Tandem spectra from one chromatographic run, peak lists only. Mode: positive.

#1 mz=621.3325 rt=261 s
strong (>30%): 589.306
medium (5-30%): 464.214 337.110 465.219 406.199 590.309 422.265 591.307 619.407 421.234 235.095 588.190 166.084 307.142 338.105 318.159 573.300 177.121 307.189 504.248 618.368 333.186 267.157 335.982 300.142 301.123 590.367 203.114

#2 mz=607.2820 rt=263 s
strong (>30%): 337.105
medium (5-30%): 315.048 337.056 338.102 289.155 366.142 339.109 365.141 605.210 293.110 127.115 164.932 399.081 299.141 369.194 607.282 558.971 302.131 285.085 210.890 605.285 115.053 139.040 215.069 321.040 604.393 262.120 577.250

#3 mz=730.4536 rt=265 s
strong (>30%): 730.454
medium (5-30%): 605.367 481.284 480.282 313.194 479.277
weak (<5%): 728.452 185.106 606.362 435.085 317.146 385.183 532.345 337.106 573.644 572.152 257.162 267.099 243.270 446.275 727.397 343.170 290.147 417.245 439.217 446.667 665.671 681.549

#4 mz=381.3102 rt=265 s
strong (>30%): 381.308 363.304
medium (5-30%): 151.082 229.151 346.277 275.196 163.078 161.096 203.179 290.220 295.184 143.072 241.137 138.093 213.131 265.178 219.111 347.747 168.074 95.086 133.106 179.110 292.222 353.046 364.274 149.065 172.112 220.106

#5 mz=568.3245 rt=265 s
strong (>30%): 568.329
medium (5-30%): 565.373
weak (<5%): 180.100 566.373 337.113 565.328 214.088 344.134 189.085 397.217 500.276 162.058 245.063 551.317 188.070 292.079 367.162 423.719 558.610 295.145 221.104 276.088 326.174 207.093 240.070 275.080 333.268 527.338

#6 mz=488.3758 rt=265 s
strong (>30%): 100.111 488.377
medium (5-30%): 485.338 472.350 425.345 469.245 412.319 205.156 486.307 143.113 270.066 213.167 357.153 256.221 305.208 284.183 380.157 219.072 278.150 437.024 385.179 485.270 430.332 451.303 471.316 231.152 436.157 101.114

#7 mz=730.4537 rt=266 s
strong (>30%): 730.453
medium (5-30%): 605.367 480.290 313.191 479.278 481.292
weak (<5%): 728.440 606.376 343.166 607.376 478.263 419.253 337.109 414.138 362.136 421.278 325.151 333.222 365.130 387.205 417.196 422.261 606.290 314.206 351.191 366.135 502.754 423.214

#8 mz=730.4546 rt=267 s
strong (>30%): 730.458
medium (5-30%): 605.371 606.374 480.284 728.449 313.193
weak (<5%): 415.216 479.277 727.438 438.281 481.284 478.273 350.188 225.135 594.293 219.025 728.407 118.952 483.756 421.250 199.017 148.041 727.344 728.363 204.072 275.161 482.266 165.093

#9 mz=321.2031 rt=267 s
strong (>30%): 321.205
medium (5-30%): 319.214 83.085 283.048 299.199 81.079 309.121 113.930 179.136 226.144 238.087 235.147 295.084 93.070 103.055 258.065 230.142 265.063 115.057 258.910 266.954 119.085 137.061 196.135 212.146 240.067 120.082 133.102

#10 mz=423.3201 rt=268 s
strong (>30%): 423.325 405.311 130.067 421.292
medium (5-30%): 131.114 240.228 385.316 406.315 157.097 257.191 114.094 421.221 229.200 145.099 241.238 346.275 171.114 173.125 258.194 115.083 131.083 231.214 405.245 121.099 387.307 168.106 403.314 126.084

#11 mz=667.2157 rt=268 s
strong (>30%): 353.100 337.107
medium (5-30%): 354.104 338.110
weak (<5%): 665.355 178.086 290.979 373.047 296.093 356.142 353.225 489.544 444.682 593.464 337.201 293.112 455.185 548.169 617.751 211.055 237.083 350.176 81.034 483.093 523.162 281.942 352.280 355.216

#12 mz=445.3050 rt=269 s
strong (>30%): 445.305
medium (5-30%): 207.146 159.114 425.253 443.233 233.081 431.224 263.079 315.167 395.280 425.343 443.261 83.061 412.300 241.155 239.170 240.236 388.243 83.085 197.772 298.192 429.268 149.020 261.109 209.107 282.992 426.240 149.057

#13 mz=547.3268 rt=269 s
strong (>30%): 337.103 547.331 422.241 255.149
medium (5-30%): 423.247 233.076 545.349 339.107 544.328 338.110 353.096 473.281 233.053 447.353 527.378 545.406 225.135 305.159 261.090 312.099 473.373 340.814 303.079 88.911 125.098 166.102 424.250 211.122

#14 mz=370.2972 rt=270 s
strong (>30%): 252.232
medium (5-30%): 234.222 253.237 370.299
weak (<5%): 235.226 81.070 147.117 352.263 252.179 319.171 253.200 254.238 214.112 355.259 121.102 217.198

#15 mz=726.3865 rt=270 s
strong (>30%): 726.386
medium (5-30%): 343.167 541.281 601.293 309.127 416.206 583.286 344.173 602.301 275.178 666.366 417.199 724.367 724.505 470.269 150.090 345.181 434.210 691.369 247.128 267.109 337.113 480.298 161.132 316.199 265.147 277.234 308.249

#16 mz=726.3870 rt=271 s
strong (>30%): 726.385
medium (5-30%): 599.290 583.290 601.300 416.201 343.166 475.224 517.682 541.271 724.345 356.177 414.170 342.156 474.195 587.305 250.101 345.179 439.736 601.237 724.498 150.092 162.090 304.171 335.198 542.284 151.097 199.076 303.100

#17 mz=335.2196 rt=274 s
strong (>30%): 335.221
medium (5-30%): 149.059 150.062 333.201 318.183 292.161 325.095 277.076 109.100
weak (<5%): 316.188 253.103 131.089 175.114 306.979 314.004 151.054 310.674 314.139 144.096 305.217 317.701 134.989 200.948 291.061 98.977 107.088 128.069 181.019

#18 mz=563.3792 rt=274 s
strong (>30%): 563.375
medium (5-30%): 337.099 561.349 560.289 476.222 545.291 293.186 420.221
weak (<5%): 267.147 421.224 353.101 400.725 531.332 119.082 352.161 365.085 177.050 556.242 466.211 280.127 343.224 406.729 469.521 107.085 173.099 489.245 505.314 308.119

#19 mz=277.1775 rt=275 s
strong (>30%): 277.175
medium (5-30%): 129.075 132.086 133.099 247.085 137.095 261.198 177.125 223.127 275.279 125.130 137.062 198.092 235.128 120.078 171.086
weak (<5%): 168.071 81.033 235.876 258.025 145.101 205.094 231.179 161.128 225.133 92.055 81.060 135.101

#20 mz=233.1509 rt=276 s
strong (>30%): 233.152
medium (5-30%): 215.018 209.065 230.940 115.956 168.122
weak (<5%): 127.054 109.027 170.031 180.004 83.077 143.110 203.095 217.137 223.082 215.129 173.059 177.005 179.005

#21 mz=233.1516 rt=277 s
strong (>30%): 233.151
medium (5-30%): 105.033 215.026 182.983 205.121 84.960 149.010 212.013
weak (<5%): 139.067 223.100 145.101 189.166 212.993 214.124 231.055 168.951 163.081 160.938

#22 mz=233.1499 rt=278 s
strong (>30%): 209.064 201.167 162.080 210.183 172.078 220.102 210.078 141.039 217.075 106.037 183.064 187.027 100.111 122.064 231.118 161.996 196.999 105.030
medium (5-30%): 215.021 229.074 197.049

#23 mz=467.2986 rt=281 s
strong (>30%): 467.297
medium (5-30%): 465.288 262.113 163.113 109.107 298.674
weak (<5%): 431.309 273.226 215.068 377.243 447.342 143.087 456.768 305.182 323.147 334.176 390.177 109.063 123.049 302.174 333.175 365.132 365.274 449.339 450.213 465.247 241.102 349.149

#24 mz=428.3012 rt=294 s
strong (>30%): 268.229 428.297 128.071 269.234
medium (5-30%): 83.048 410.297 110.059 257.235 265.119 187.151 93.071 81.072 368.282 203.177 95.087 135.086 138.096 138.129 426.291 133.103 373.288 188.090 96.087 147.122 243.136 266.169 345.292 413.251

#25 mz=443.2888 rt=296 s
strong (>30%): 443.286
medium (5-30%): 133.104 236.234 400.219 282.242 441.205 441.327
weak (<5%): 385.131 408.281 441.244 275.241 86.097 423.266 117.067 282.296 313.224 221.155 425.239 109.097 113.073 133.084 189.125 358.287 380.860 147.122 221.097 257.184 267.130

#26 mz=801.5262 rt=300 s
strong (>30%): 411.251
medium (5-30%): 413.266 412.254 414.269 799.515
weak (<5%): 801.530 604.389 603.380

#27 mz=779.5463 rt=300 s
strong (>30%): 371.259 389.269 325.253 391.284
medium (5-30%): 372.262 390.273 373.273 353.248 355.263 309.258 326.256 147.118 392.288 335.237 307.242
weak (<5%): 354.251 199.148 374.278 145.102 213.165 337.253 356.267 310.261 197.132 229.159 215.180

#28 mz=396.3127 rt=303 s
strong (>30%): 236.236 396.311
medium (5-30%): 237.244
weak (<5%): 378.299 394.296 135.113 81.069 121.099 394.336 123.114 82.074 93.066 140.144 123.043 278.698 95.087 325.163 219.213 95.047 239.234

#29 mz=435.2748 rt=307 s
strong (>30%): 435.270 433.257
medium (5-30%): 325.159 397.311 121.098 149.132 355.208 433.378 201.174
weak (<5%): 222.088 288.203 433.191 181.088 294.184 371.230 233.089 208.041 237.103 351.123 375.251 415.171 415.291 109.066 229.159 269.204 285.181 333.240 332.172

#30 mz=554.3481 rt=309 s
strong (>30%): 554.349
weak (<5%): 552.394 551.442 233.105 265.129 552.825 210.077 241.091 337.112 182.081 145.101 284.152 193.084 224.745 242.283 341.203 163.075 338.115 416.219 551.365 234.109 290.142 371.654 497.496 513.364 173.139 264.149 427.060

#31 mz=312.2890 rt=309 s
strong (>30%): 149.059 312.292
medium (5-30%): 295.226 254.249 293.208 105.033 279.232 97.064 133.100 279.127 253.270 269.144 293.275
weak (<5%): 107.049 195.139 201.131 244.085 254.224 145.008 275.209 98.975 96.093 258.314 271.201 285.158 296.230 83.085 180.133

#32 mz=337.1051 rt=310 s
strong (>30%): 337.105
medium (5-30%): 335.221

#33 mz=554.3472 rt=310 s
strong (>30%): 554.347
weak (<5%): 552.402 131.088 337.105 233.108 245.160 552.340 242.277 551.360 537.332 524.304 551.309 247.166 196.067 189.076 263.104 372.218 453.016 455.355 497.298 340.215 539.987 142.937 180.110 204.071 258.126 513.047 167.109

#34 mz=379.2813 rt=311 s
strong (>30%): 379.281
medium (5-30%): 365.292 303.017 361.222 183.149 359.285 342.241 377.261 276.268 97.102 175.144 349.243 377.361
weak (<5%): 121.107 191.019 263.159 363.277 331.185 210.092 243.111 265.147 124.085 137.033 259.089 124.034 336.220 99.081 291.057

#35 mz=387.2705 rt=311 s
strong (>30%): 387.270 371.255
medium (5-30%): 325.254 372.257 353.241 159.116 109.101 147.118 131.084 245.154
weak (<5%): 93.068 231.169 119.084 198.103 161.128 370.288 367.161 242.200 369.330 325.300 318.077 385.268 83.084 162.135 187.153 334.275 335.237 352.929

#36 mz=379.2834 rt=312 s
strong (>30%): 379.281
medium (5-30%): 377.227 377.313 129.069 360.284 359.297 361.160 261.050 291.239 214.059 145.062 215.018 209.158 169.109 319.137 264.212 283.206 356.265
weak (<5%): 153.133 305.128 99.119 129.047 230.162 304.193 314.236 139.016 275.242 337.099

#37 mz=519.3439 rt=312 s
strong (>30%): 519.344 141.066
medium (5-30%): 417.311 517.383
weak (<5%): 459.324 517.352 142.069 517.305 418.315 460.328 517.239 516.385 143.069 461.220 107.084 113.061 467.326

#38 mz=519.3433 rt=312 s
strong (>30%): 519.343 141.065
medium (5-30%): 517.386
weak (<5%): 417.315 142.070 459.325 516.327 418.310 103.039 184.065 113.059 121.101

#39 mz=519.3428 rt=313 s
strong (>30%): 519.343
medium (5-30%): 141.066 517.386
weak (<5%): 417.310 142.071 459.326 418.308 517.313 95.061 460.338 516.359 501.306 149.129

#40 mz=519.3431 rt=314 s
strong (>30%): 519.343
medium (5-30%): 141.065 517.386
weak (<5%): 417.312 459.324 142.069 418.320 460.320 123.055 517.289

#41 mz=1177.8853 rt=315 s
strong (>30%): 357.279 785.593
medium (5-30%): 358.283 786.597 375.289 339.268
weak (<5%): 787.599 359.284 376.293 215.180

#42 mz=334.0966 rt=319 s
strong (>30%): 149.060
medium (5-30%): 334.098 150.063 105.034
weak (<5%): 197.010 215.021

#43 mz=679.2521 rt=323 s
strong (>30%): 365.136 337.104
medium (5-30%): 366.138 338.105
weak (<5%): 367.142 339.112

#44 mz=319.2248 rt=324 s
strong (>30%): 319.228
medium (5-30%): 151.066 107.087 317.250 93.067 149.059 301.254 105.036 317.183 163.075 95.085 149.134 97.103 105.075 81.071 285.075 317.209 99.045 233.162 122.110 111.114 97.085 145.103 291.114 252.976 286.172 159.117 99.082

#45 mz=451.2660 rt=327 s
strong (>30%): 451.267
medium (5-30%): 182.054 363.175 195.062 295.154 140.044 273.075 174.065 229.102 449.246
weak (<5%): 364.182 325.156 394.038 392.234 196.065 321.163 240.086 290.279 100.023 141.129 364.232 369.185 417.270 261.144 213.992 261.072 179.074 269.205

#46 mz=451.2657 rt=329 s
strong (>30%): 451.266
medium (5-30%): 363.175 182.053 321.173 195.062 373.227 350.310 105.029 229.090 209.079 449.334 449.291 196.073 355.221 311.251 138.085 185.094 295.158 306.205 448.321 320.312 171.118 285.145
weak (<5%): 250.178 303.151 304.295 133.080 155.086

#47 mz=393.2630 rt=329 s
strong (>30%): 393.260
medium (5-30%): 391.246 305.170 253.139 306.174 153.052 375.250 125.098 265.142 81.071 140.043 376.263 156.994 373.216 224.122 212.023 95.087 135.098 313.015 259.209 261.173 185.130
weak (<5%): 205.164 277.172 163.110 167.146 373.261 219.168

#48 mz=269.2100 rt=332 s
strong (>30%): 269.208
medium (5-30%): 165.021 259.144 238.119 83.084 222.165 136.064 134.011 215.137 172.951 198.011
weak (<5%): 185.952 189.130 250.222 80.057 111.080 117.068 146.101 184.916 235.048 191.174 237.131 113.131 243.930 251.199 197.982 221.034 141.090

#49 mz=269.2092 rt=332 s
strong (>30%): 269.209
medium (5-30%): 95.085 250.224 119.087 105.073 255.022 267.155 160.990 251.199 197.138 259.148
weak (<5%): 145.101 246.136 247.107 95.058 123.105 233.181 109.102 141.090 134.102 207.212 249.139 185.079 265.039 96.089 258.175 246.918 147.104

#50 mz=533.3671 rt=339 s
strong (>30%): 533.371
medium (5-30%): 531.365 531.323
weak (<5%): 515.328 415.289 530.224 530.354 337.271 343.194 416.286 526.347 175.110 238.884 161.124 357.215 148.118 383.252 530.447 485.085 172.959 503.154 193.123 513.321 531.240 136.922 75.044 147.104 236.144

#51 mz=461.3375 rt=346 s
strong (>30%): 461.338
medium (5-30%): 141.065
weak (<5%): 459.317 165.090 142.067 149.057 411.365 107.084 167.085 97.098 123.118 377.198 198.055 177.129 337.205 149.095 320.680 245.235 179.005 223.134 458.310 321.233 429.315 173.094 254.919 123.077 441.377 166.090

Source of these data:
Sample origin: Homo sapiens
Acquired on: maXis
This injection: material: feces
Dataset: Danone fermentation study
Repository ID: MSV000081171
